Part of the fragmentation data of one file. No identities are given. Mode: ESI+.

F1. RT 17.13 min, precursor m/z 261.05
# 60-100%
242.1396 243.2208
# 25-60%
129.1594 147.1400 214.2195 244.2498
# 5-25%
130.1426 148.1493 215.1239 216.1273 217.2399 224.1884 233.1768 251.2774

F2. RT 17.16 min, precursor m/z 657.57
# 60-100%
315.2302 638.3000 639.3107
# 25-60%
640.4398 648.2078
# 5-25%
314.1699 496.1976 541.4561 542.3350 597.5536 612.2429 613.3003 621.2878 647.4445

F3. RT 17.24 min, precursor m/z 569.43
# 60-100%
550.2896
# 25-60%
509.1960 551.3226 559.5175
# 5-25%
347.3316 407.2951 437.1931 455.4670 508.5523 524.4362 525.3369 532.3482 538.3223 552.4320

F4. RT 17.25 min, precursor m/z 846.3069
# 60-100%
596.3687 829.3916 830.2548 831.5540
# 25-60%
515.2296 677.3805 687.1907 727.0928 728.2426 803.3959 812.2228 830.9357
# 5-25%
569.3998 668.4701

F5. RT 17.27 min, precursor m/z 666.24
# 60-100%
648.2805
# 25-60%
527.1710 647.2158 649.3698
# 5-25%
323.2936 324.1719 342.2659 486.3752 504.2469 576.1618 621.5070 622.5924 630.3545 656.4987

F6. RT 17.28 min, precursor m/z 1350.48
# 60-100%
1331.5460
# 25-60%
1187.5458 1235.4286 1332.5836
# 5-25%
691.5385 845.5118 863.5941 988.7773 1021.1637 1053.2878 1164.0322 1189.6805 1295.6497 1348.6685

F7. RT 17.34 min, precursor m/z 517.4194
# 60-100%
500.3492 501.3292
# 5-25%
176.1643 357.2553 365.1061 387.2430 399.1734 405.1056 474.3006 482.2337 483.2868 502.3517 509.5412 510.3759

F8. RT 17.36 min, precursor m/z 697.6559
# 60-100%
680.4459 681.3752 686.9120
# 25-60%
357.1589 527.1521 654.3295 682.3332
# 5-25%
638.5040 648.1945 655.3623 656.3163 662.4150 677.5952 683.2032

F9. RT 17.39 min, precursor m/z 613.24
# 60-100%
271.2789 594.1907 595.2847
# 25-60%
443.3167 527.4457 566.0391 596.4091 603.1317
# 5-25%
357.1169 433.2555 451.2474 499.2455 545.1993 567.1085

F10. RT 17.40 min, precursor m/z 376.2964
# 60-100%
359.1893 360.2215
# 25-60%
361.3336 368.9802
# 5-25%
216.1852 245.1739 262.2992 263.2253 331.1252 333.2238 334.0842 342.3489 368.1718 369.8808

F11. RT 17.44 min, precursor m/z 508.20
# 60-100%
347.1078
# 25-60%
489.2266 490.1950
# 5-25%
166.1842 310.2364 311.3290 328.2007 329.0500 345.1964 408.3588 426.1432 491.2087 498.1514 498.9810

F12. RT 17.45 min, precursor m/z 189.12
# 60-100%
129.0838 143.1028 171.1722
# 25-60%
172.1358
# 5-25%
84.0937 100.1157 112.0587 117.0942 130.0993 145.1355 146.1293 147.1356 153.1985 170.1206

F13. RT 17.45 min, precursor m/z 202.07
# 60-100%
142.0700
# 5-25%
82.0815 83.0187 112.0486 183.1160 184.1232 185.1493
# 0-5%
113.0977 120.0601 143.1710 157.0773 158.0385 171.0305 186.1232

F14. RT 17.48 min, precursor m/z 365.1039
# 60-100%
306.1508 348.1342
# 25-60%
203.0724 204.1778 349.2260
# 5-25%
205.1547 253.1388 254.2366 305.1620 307.0825 331.3469 350.2664 356.9881 357.9859

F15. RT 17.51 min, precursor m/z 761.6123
# 60-100%
563.2128 742.3698 743.3118 744.2690
# 25-60%
564.2772 581.2738 752.4025
# 5-25%
419.1860 527.4025 598.1536 630.4154 717.3400 731.0632 747.7743

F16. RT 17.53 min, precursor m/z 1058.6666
# 60-100%
707.4706 814.5406
# 25-60%
945.6033 1040.5919
# 5-25%
391.2407 463.3885 594.4062 708.6218 742.6920 815.7644 946.8169 986.8131 1030.6820 1041.6813

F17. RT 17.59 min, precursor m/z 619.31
# 60-100%
600.2693
# 25-60%
601.3039
# 5-25%
276.2554 396.2610 438.2123 517.2914 527.3339 574.3290 575.3422 582.3889 583.3170 602.3514 609.0824 610.5879

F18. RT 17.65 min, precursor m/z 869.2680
# 60-100%
527.2029 528.2543 852.3716 854.4384
# 25-60%
529.2277 810.4615 853.4041
# 5-25%
481.3444 585.2045 702.0823 720.7548 753.6262 809.7524 842.4763

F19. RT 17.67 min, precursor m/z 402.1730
# 60-100%
383.2232 384.2537
# 25-60%
357.3186 385.3712 393.4442
# 5-25%
180.1445 283.2685 285.2092 286.1849 312.2263 358.2802 365.1034 389.7134 395.4717

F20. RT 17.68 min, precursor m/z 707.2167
# 60-100%
365.1839 366.1911
# 25-60%
690.2899
# 5-25%
527.2111 546.5060 588.1760 689.5521 691.2220 692.3356 699.0544 699.9901
# 0-5%
595.6183 664.4674 672.3782

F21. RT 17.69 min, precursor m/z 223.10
# 60-100%
176.1332 177.0910 204.0668
# 25-60%
178.1496 205.0458
# 5-25%
104.1241 163.0657 166.1994 175.0560 194.2086 206.1046 207.0165 213.9183 216.1400

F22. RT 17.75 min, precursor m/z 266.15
# 60-100%
248.1518
# 25-60%
122.0952 247.1781 249.1416
# 5-25%
144.1190 166.1277 197.2143 205.0755 219.2415 220.1609 221.2103 223.1658 230.1062 236.1802

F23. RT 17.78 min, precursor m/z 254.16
# 60-100%
194.1987 195.1721
# 25-60%
237.1702
# 5-25%
236.1501
# 0-5%
166.0965 182.1423 196.2415 207.1992 208.2052 212.1581 218.1582 220.2088 238.2154 244.8572

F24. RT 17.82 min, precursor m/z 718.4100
# 60-100%
699.3353 700.3868
# 25-60%
708.2002
# 5-25%
375.2375 555.2629 556.2438 590.3119 597.3204 598.2736 657.2715 658.2667 673.3350 674.3646 701.3254

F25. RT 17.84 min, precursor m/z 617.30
# 60-100%
557.2505 598.2332 599.3027
# 25-60%
558.3086 600.3668 607.1416 608.0273
# 5-25%
455.3891 485.2798 486.3675 572.3711 573.3813 580.2340 581.2605

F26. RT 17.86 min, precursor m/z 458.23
# 60-100%
439.2394
# 25-60%
440.2759 448.3366
# 5-25%
245.1691 295.1886 310.2344 326.3254 329.2805 330.2925 342.3792 344.3741 399.0339 413.2315 421.2298

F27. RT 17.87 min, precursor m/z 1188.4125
# 60-100%
1131.3567
# 25-60%
1029.4935 1171.3444
# 5-25%
686.7213 780.1114 865.4546 867.3473 966.3582 1011.3563 1028.7092 1071.4156 1145.2506 1172.3789 1173.3486

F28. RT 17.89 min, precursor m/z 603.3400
# 60-100%
380.2818 422.3224 511.4125 584.3762 585.3858
# 25-60%
378.3569 527.2133
# 5-25%
330.2159 440.3187 528.2971 543.2472 586.4025 593.0741 594.0538

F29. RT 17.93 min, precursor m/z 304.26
# 60-100%
285.1926
# 25-60%
245.1641 286.1489 287.2001
# 5-25%
175.1132 205.2359 213.1985 244.1516 257.2366 259.1907 288.2607 294.2546 294.8626 295.8344

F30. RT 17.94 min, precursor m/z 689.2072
# 60-100%
510.2651 528.2629 630.3099 672.2077
# 25-60%
348.2040 527.2003 529.2084 673.2587
# 5-25%
347.1328 365.1985 366.3041 509.2507 511.2593 631.3175

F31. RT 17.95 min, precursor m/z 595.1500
# 60-100%
576.3332
# 25-60%
432.4038 577.2866 585.1459
# 5-25%
252.1372 425.1090 479.3281 481.3109 510.0683 534.2817 550.4288 558.3658 578.4277 586.0236

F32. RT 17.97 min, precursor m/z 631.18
# 60-100%
612.2238 613.3784
# 25-60%
288.1740 614.3281 621.0878 622.0149
# 5-25%
289.2957 451.1431 468.4112 469.3712 586.3600 587.3390 594.2968 622.8588

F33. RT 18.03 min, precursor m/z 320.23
# 60-100%
301.2012
# 25-60%
204.1113 302.1782 303.1865
# 5-25%
186.2098 188.2087 205.1770 206.1880 261.1873 273.2547 274.1940 275.1562 283.2297
# 0-5%
260.2262

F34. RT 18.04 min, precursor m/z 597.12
# 60-100%
578.2617 579.3155
# 25-60%
310.1050 425.2790 426.2322 434.2880 506.2004 515.2280 516.1001 528.3329 587.1696
# 5-25%
353.2206 549.9750 588.1534

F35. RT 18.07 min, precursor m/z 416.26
# 60-100%
398.1818
# 25-60%
180.1889 397.2345 399.1975
# 5-25%
254.2639 300.1179 301.2260 302.3087 326.1793 371.1272 372.1374 381.1884 400.3015 407.4696

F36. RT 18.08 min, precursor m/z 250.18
# 60-100%
232.1281
# 25-60%
166.1906 231.1775
# 5-25%
110.1494 118.0401 148.0640 182.1037 189.0376 203.1433 204.1939 206.2635 223.2641 233.2052 234.2675

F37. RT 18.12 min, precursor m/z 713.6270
# 60-100%
527.2850 696.3298 697.3079
# 25-60%
429.1653 535.2161 670.3541 698.3942
# 5-25%
372.2208 528.2281 553.2002 558.2920 655.2588 671.4101 705.0762

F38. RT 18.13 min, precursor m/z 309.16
# 60-100%
291.1261
# 25-60%
273.2817
# 5-25%
225.2621 264.1319 264.9222 272.2465 290.1717 292.1829
# 0-5%
147.1288 195.1708 219.1782 248.2358 262.1235 263.1624

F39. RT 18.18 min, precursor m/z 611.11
# 60-100%
355.1143 592.2242 593.3093
# 25-60%
476.2045 527.2859 543.2262 565.0881 594.3574 601.0116 602.0505
# 5-25%
283.2219 356.1997 566.5585 575.1941

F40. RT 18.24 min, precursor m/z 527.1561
# 60-100%
347.1896 365.1672
# 25-60%
467.2087 509.2565
# 5-25%
305.1904 348.2740 366.2974 407.3130 468.2463 508.6198 510.3322
# 0-5%
185.1727 203.0865 466.3419

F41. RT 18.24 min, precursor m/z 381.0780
# 60-100%
202.2584 362.1738 363.2880
# 25-60%
180.1892 372.1952
# 5-25%
222.0879 250.2523 264.8003 281.2849 334.3423 364.3344 371.3216 372.8795 373.8950

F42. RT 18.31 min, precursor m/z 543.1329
# 60-100%
524.1064 525.2170
# 25-60%
200.1755 526.1750 532.8169 533.7383
# 5-25%
381.3162 430.4345 439.3098 452.2890 498.3177 506.3362 507.3419 534.6633

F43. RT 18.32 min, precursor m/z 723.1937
# 60-100%
704.3251 705.3541
# 25-60%
381.2349 577.3074 603.2557 607.5629 662.3067 663.2199 678.4352 679.3991 706.3810 709.7506 721.6473
# 5-25%
543.1674

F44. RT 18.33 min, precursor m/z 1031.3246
# 60-100%
527.2873
# 25-60%
528.2047 708.3813 709.2341 860.5205 934.7711 972.3612 988.4414 1014.2928 1015.2821
# 5-25%
841.2554 853.2089 920.0493 930.6176

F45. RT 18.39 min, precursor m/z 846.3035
# 60-100%
827.2589 828.3607
# 25-60%
325.1318 801.1483 833.4326
# 5-25%
675.3430 698.2575 699.3380 745.5010 809.3287 810.3978 825.5492 829.8855 834.5111

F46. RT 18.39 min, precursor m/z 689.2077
# 60-100%
509.2738 527.2512
# 25-60%
347.1565 629.2666
# 5-25%
365.2988 467.2135 510.3516 528.1918 569.2324 630.2776 671.2563 672.3555
# 0-5%
348.2182 366.2164

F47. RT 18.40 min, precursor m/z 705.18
# 60-100%
687.3450
# 25-60%
533.3644 543.3182 685.3977 686.3090
# 5-25%
362.2527 363.2568 366.3292 525.1892 557.5035 645.2753 668.0664 688.3834 694.7524

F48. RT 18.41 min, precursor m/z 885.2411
# 60-100%
543.3242 866.5498 867.5802 868.4503
# 25-60%
542.1980 673.1396 689.2714 691.3861 723.2202 768.1237 854.5774 865.6344 870.8551 883.6472

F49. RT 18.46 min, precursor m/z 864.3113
# 60-100%
642.3639 684.4519 773.4537 847.4386
# 25-60%
640.4082
# 5-25%
550.4401 585.3966 592.4371 603.6469 656.3807 666.3608 755.4919 845.5856 846.3821

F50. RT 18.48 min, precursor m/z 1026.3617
# 60-100%
1007.5475
# 25-60%
804.1682 821.8552 862.4041 863.4403 905.2625 966.4135 981.2509 988.9948 1006.4500 1008.3671
# 5-25%
629.7837 864.8120 897.0593

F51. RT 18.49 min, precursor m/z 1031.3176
# 60-100%
527.3540 970.2445
# 25-60%
707.5212 786.6210 868.3535 971.3114 1012.2374
# 5-25%
800.5127 867.5712 869.3314 917.8590 1013.0084 1013.8972 1016.1511

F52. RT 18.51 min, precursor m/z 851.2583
# 60-100%
689.3105 791.3196
# 25-60%
509.3275 527.2094 671.2578
# 5-25%
347.1612 467.3505 528.2739 629.2504 672.1962 690.3611 731.2506 792.2987 833.4352

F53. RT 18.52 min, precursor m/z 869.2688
# 60-100%
642.4332 684.4019 773.4308 807.3060 847.4963 848.3973 849.2823 850.4315
# 25-60%
641.6959 643.3723 685.4062 705.3396 774.4077 865.6160

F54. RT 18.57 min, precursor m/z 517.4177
# 60-100%
498.3054 499.2415
# 25-60%
345.2462 354.3099 426.3362 500.2626 507.5597
# 5-25%
365.1991 435.2404 457.0844 472.2993 473.2704 486.3722 508.4760

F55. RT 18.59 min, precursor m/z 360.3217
# 60-100%
324.9684
# 25-60%
341.1610 342.2370
# 5-25%
180.2151 180.9875 182.1256 213.1746 246.2140 253.1779 269.8494 300.2673 313.3041 315.3298 343.1714

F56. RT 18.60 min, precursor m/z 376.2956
# 60-100%
357.2000 358.1996
# 25-60%
285.0241 359.2397 366.9931 367.8507
# 5-25%
246.2921 261.1336 262.2520 263.2334 314.2070 315.1816 316.1608 366.1429

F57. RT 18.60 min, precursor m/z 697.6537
# 60-100%
527.1735
# 25-60%
525.2915 678.4879 679.4083 680.3755 685.8578
# 5-25%
354.0958 528.3177 567.1560 638.4753 644.2723 653.5398 677.6587 686.4817

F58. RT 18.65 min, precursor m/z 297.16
# 60-100%
278.1196 279.1828
# 25-60%
162.0624 164.1293
# 5-25%
136.0278 208.0940 226.1082 250.1281 251.1440 252.1519 253.1096 260.2252 261.1986 280.2736

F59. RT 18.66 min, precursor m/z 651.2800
# 60-100%
632.2922 633.2092
# 5-25%
308.1688 488.1718 489.3366 530.2087 535.3916 537.2458 606.3442 614.3606 634.3464 640.8395 641.4623 642.1426

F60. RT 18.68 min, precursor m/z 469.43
# 60-100%
450.3045 451.3353
# 5-25%
306.1892 307.2660 329.3338 337.2198 349.2275 354.4362 409.3308 424.3569 425.2961 433.3806 452.3251 460.4223

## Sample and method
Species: Bacillus
Acquired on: LTQ FT
Sample: method: nanoDESI LTQ FT; material: bacterial colony
Title: MS/MS networking guided analysis of molecule and gene cluster families - Figure 1
MassIVE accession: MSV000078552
